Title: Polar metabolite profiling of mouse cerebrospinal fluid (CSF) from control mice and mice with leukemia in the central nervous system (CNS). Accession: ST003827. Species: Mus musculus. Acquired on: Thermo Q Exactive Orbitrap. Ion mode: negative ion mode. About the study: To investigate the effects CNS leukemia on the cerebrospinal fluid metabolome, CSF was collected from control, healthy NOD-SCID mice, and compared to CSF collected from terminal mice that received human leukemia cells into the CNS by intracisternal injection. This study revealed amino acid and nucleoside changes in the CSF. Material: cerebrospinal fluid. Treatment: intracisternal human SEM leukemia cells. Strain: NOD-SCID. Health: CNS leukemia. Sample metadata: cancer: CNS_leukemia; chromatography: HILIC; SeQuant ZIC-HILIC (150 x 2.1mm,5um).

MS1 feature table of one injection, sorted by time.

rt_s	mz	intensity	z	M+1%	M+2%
263	309.993	1.3e6	-	-	-
265	395.174	4.7e6	-	-	-
265	154.996	4.6e6	-	-	-
265	124.987	3.8e6	-	-	-
265	257.959	3.5e6	-	-	-
265	205.974	2.4e6	-	-	-
265	394.749	2.3e6	-	-	-
265	200.013	2.1e6	-	-	-
265	234.970	1.8e6	-	-	-
266	395.024	1.7e6	-	-	-
266	258.004	3.2e6	-	-	-
266	154.994	2.6e6	-	-	-
266	214.995	2.6e6	-	-	-
268	212.984	3.5e6	-	-	-
268	394.916	3.0e6	-	-	-
268	150.002	2.3e6	-	-	-
270	123.986	2.9e6	-	-	-
270	155.976	2.3e6	-	-	-
270	262.983	1.9e6	-	-	-
271	286.972	9.4e5	-	-	-
271	177.979	4.6e6	-	-	-
271	225.997	3.8e6	-	-	-
271	198.002	3.3e6	-	-	-
271	823.916	2.9e6	-	-	-
271	291.957	1.9e6	-	-	-
271	399.961	1.8e6	-	-	-
272	293.969	5.8e5	-	-	-
272	306.840	4.4e5	-	-	-
273	174.002	3.9e6	-	-	-
273	139.985	3.8e6	-	-	-
273	232.993	3.5e6	-	-	-
273	256.974	2.8e6	-	-	-
274	75.009	3.5e6	-	-	-
274	233.977	2.3e6	-	-	-
275	395.108	6.3e5	-	-	-
276	306.967	4.6e6	-	-	-
276	168.984	4.5e6	-	-	-
276	214.987	3.5e6	-	-	-
276	156.001	2.7e6	-	-	-
276	233.986	2.2e6	-	-	-
276	303.007	1.2e6	-	-	-
277	394.756	5.2e6	-	-	-
277	795.940	4.3e6	-	-	-
277	111.994	3.0e6	-	-	-
277	258.004	2.8e6	-	-	-
277	291.957	1.9e6	-	-	-
277	76.748	1.1e6	-	-	-
279	395.996	3.4e6	-	-	-
279	123.056	3.0e6	-	-	-
279	226.009	2.2e6	-	-	-
279	243.990	1.1e6	-	-	-
280	395.016	1.4e6	-	-	-
281	345.002	3.7e6	-	-	-
282	258.089	3.3e6	-	-	-
282	91.700	2.0e6	-	-	-
282	78.906	2.0e6	-	-	-
284	791.017	3.6e6	-	-	-
284	233.986	1.6e6	-	-	-
285	164.018	5.0e6	-	-	-
285	228.979	4.6e6	-	-	-
285	228.008	2.2e6	-	-	-
287	214.995	2.8e6	-	-	-
287	302.015	1.6e6	-	-	-
287	322.989	1.5e6	-	-	-
289	258.094	4.9e6	-	-	-
289	395.182	4.1e6	-	-	-
289	123.986	3.1e6	-	-	-
289	226.009	2.4e6	-	-	-
289	178.987	2.3e6	-	-	-
289	257.955	1.5e6	-	-	-
290	154.995	3.7e6	-	-	-
290	394.916	3.4e6	-	-	-
290	262.983	3.2e6	-	-	-
290	243.985	1.9e6	-	-	-
290	234.985	1.1e6	-	-	-
292	175.010	4.5e6	-	-	-
292	88.105	2.7e6	-	-	-
292	80.965	2.2e6	-	-	-
293	101.024	4.1e6	-	-	-
293	75.009	4.0e6	-	-	-
293	103.040	3.5e6	-	-	-
293	112.987	3.3e6	-	-	-
293	139.023	2.7e6	-	-	-
293	256.974	2.6e6	-	-	-
293	310.977	2.5e6	-	-	-
293	258.999	1.5e6	-	-	-
295	395.008	4.4e6	-	-	-
295	258.004	3.4e6	-	-	-
296	226.009	1.4e6	-	-	-
296	111.994	2.9e6	-	-	-
296	348.012	1.8e6	-	-	-
296	105.022	1.7e6	-	-	-
298	138.989	4.7e6	-	-	-
298	394.759	4.7e6	-	-	-
298	258.977	4.5e6	-	-	-
298	262.983	4.2e6	-	-	-
298	94.996	3.1e6	-	-	-
298	87.009	3.1e6	-	-	-
298	228.996	2.6e6	-	-	-
298	174.099	2.2e6	-	-	-
298	128.035	2.2e6	-	-	-
298	233.977	1.6e6	-	-	-
300	201.021	4.3e6	-	-	-
302	261.600	1.6e6	-	-	-
303	259.970	4.2e6	-	-	-
303	234.970	3.0e6	-	-	-
303	243.990	2.4e6	-	-	-
304	395.008	5.0e6	-	-	-
304	353.975	4.8e6	-	-	-
304	258.004	3.6e6	-	-	-
304	178.987	3.2e6	-	-	-
304	88.106	2.9e6	-	-	-
304	156.996	2.3e6	-	-	-
306	257.871	5.2e6	-	-	-
306	228.979	5.0e6	-	-	-
306	225.997	4.5e6	-	-	-
306	262.989	3.9e6	-	-	-
306	164.989	3.0e6	-	-	-
306	174.002	2.5e6	-	-	-
306	245.039	1.5e6	-	-	-
306	306.842	1.3e6	-	-	-
307	395.054	1.6e6	-	-	-
307	310.988	6.5e5	-	-	-
308	154.997	4.3e6	-	-	-
308	258.090	3.7e6	-	-	-
308	394.916	3.6e6	-	-	-
308	198.002	3.2e6	-	-	-
308	395.942	2.9e6	-	-	-
308	226.009	2.8e6	-	-	-
308	261.989	2.2e6	-	-	-
308	174.099	2.0e6	-	-	-
308	322.989	1.8e6	-	-	-
309	232.986	3.7e6	-	-	-
309	230.994	2.5e6	-	-	-
309	94.996	1.7e6	-	-	-
309	243.985	1.7e6	-	-	-
311	134.007	3.8e6	-	-	-
311	244.008	2.6e6	-	-	-
311	305.978	2.5e6	-	-	-
311	123.986	2.0e6	-	-	-
311	302.015	1.5e6	-	-	-
314	395.172	4.6e6	-	-	-
314	258.091	3.9e6	-	-	-
314	257.959	3.6e6	-	-	-
314	87.009	2.6e6	-	-	-
314	229.016	2.1e6	-	-	-
314	78.906	2.0e6	-	-	-
317	257.873	4.2e6	-	-	-
317	230.995	3.2e6	-	-	-
317	396.934	3.0e6	-	-	-
317	174.002	3.0e6	-	-	-
317	198.002	2.7e6	-	-	-
317	173.007	2.3e6	-	-	-
317	141.985	1.5e6	-	-	-
318	258.004	1.1e6	-	-	-
319	214.987	4.0e6	-	-	-
319	120.999	2.4e6	-	-	-
319	233.977	1.7e6	-	-	-
320	201.002	5.1e6	-	-	-
320	258.093	5.0e6	-	-	-
320	154.996	4.4e6	-	-	-
320	262.983	2.4e6	-	-	-
320	229.993	1.7e6	-	-	-
320	259.963	1.4e6	-	-	-
322	258.977	5.2e6	-	-	-
322	270.997	3.7e6	-	-	-
323	395.016	2.4e6	-	-	-
323	225.997	4.6e6	-	-	-
323	278.984	4.5e6	-	-	-
325	395.053	1.6e6	-	-	-
325	257.959	4.1e6	-	-	-
325	123.986	3.3e6	-	-	-
325	177.979	3.1e6	-	-	-
325	164.989	2.8e6	-	-	-
325	348.012	2.5e6	-	-	-
325	201.021	2.0e6	-	-	-
327	256.974	3.9e6	-	-	-
327	214.995	3.0e6	-	-	-
327	243.990	2.2e6	-	-	-
327	228.008	2.0e6	-	-	-
327	156.002	1.7e6	-	-	-
328	261.592	1.4e6	-	-	-
328	153.988	2.5e6	-	-	-
330	310.977	2.2e6	-	-	-
331	306.842	8.9e5	-	-	-
331	395.171	5.0e6	-	-	-
333	175.010	4.1e6	-	-	-
333	94.996	1.9e6	-	-	-
335	394.758	5.2e6	-	-	-
336	212.984	3.5e6	-	-	-
336	88.106	3.5e6	-	-	-
336	164.989	2.5e6	-	-	-
336	228.996	2.4e6	-	-	-
336	214.995	2.2e6	-	-	-
336	170.992	2.2e6	-	-	-
336	293.052	1.5e6	-	-	-
337	395.055	2.0e6	-	-	-
338	262.983	3.9e6	-	-	-
338	112.987	3.6e6	-	-	-
338	394.916	3.2e6	-	-	-
